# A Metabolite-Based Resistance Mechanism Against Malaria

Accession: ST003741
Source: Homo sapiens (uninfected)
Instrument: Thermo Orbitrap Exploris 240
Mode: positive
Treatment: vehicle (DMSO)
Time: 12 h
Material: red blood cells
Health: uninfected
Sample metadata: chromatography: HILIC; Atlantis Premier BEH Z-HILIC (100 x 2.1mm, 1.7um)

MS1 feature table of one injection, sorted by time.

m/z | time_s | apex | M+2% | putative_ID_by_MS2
86.908 | 439 | 1.3e6 | - |
163.116 | 440 | 4.4e6 | - |
144.102 | 440 | 1.8e6 | - | C7H14NO2+
184.094 | 440 | 7.5e5 | - |
74.096 | 441 | 9.0e6 | - |
162.115 | 442 | 8.2e5 | - |
86.908 | 444 | 3.0e6 | - |
111.091 | 446 | 1.5e6 | - | C6H11N2+
203.223 | 446 | 8.4e5 | - | Spermine, C10H26N4 [M+H]+
74.096 | 447 | 8.9e6 | - |
84.911 | 447 | 6.3e6 | - |
162.112 | 448 | 1.1e8 | 1 | C7H16NO3+
229.154 | 448 | 2.5e7 | - |
200.068 | 448 | 1.3e7 | 7 |
163.115 | 448 | 8.7e6 | 1 |
103.039 | 448 | 1.2e6 | - | C4H7O3+
103.039 | 449 | 1.3e6 | - | C4H7O3+
267.110 | 449 | 1.1e6 | 7 |
122.924 | 450 | 4.4e6 | - |
201.071 | 450 | 1.2e6 | 5 |
279.110 | 451 | 8.3e5 | 6 |
182.081 | 451 | 1.3e6 | - | C9H12NO3+
74.096 | 452 | 3.3e6 | - |
124.922 | 452 | 2.4e6 | - |
79.990 | 453 | 1.4e6 | - |
262.128 | 458 | 2.9e6 | 1 | CAR 4:1;O2, C11H19NO6 [M+H]+
192.123 | 459 | 1.3e6 | - | C8H18NO4+
79.990 | 461 | 2.4e6 | - |
124.922 | 462 | 6.0e6 | - |
176.128 | 462 | 3.5e6 | - | C8H18NO3+
294.843 | 462 | 2.0e6 | 6 |
794.614 | 462 | 1.7e6 | 77 |
630.688 | 462 | 8.7e5 | 15 |
542.730 | 463 | 1.2e7 | 49 |
626.692 | 463 | 5.5e6 | 56 |
710.653 | 463 | 3.2e6 | 62 |
462.765 | 463 | 1.2e6 | 10 |
878.575 | 463 | 7.8e5 | 79 |
290.847 | 464 | 6.4e7 | 30 |
206.886 | 464 | 2.9e7 | 22 |
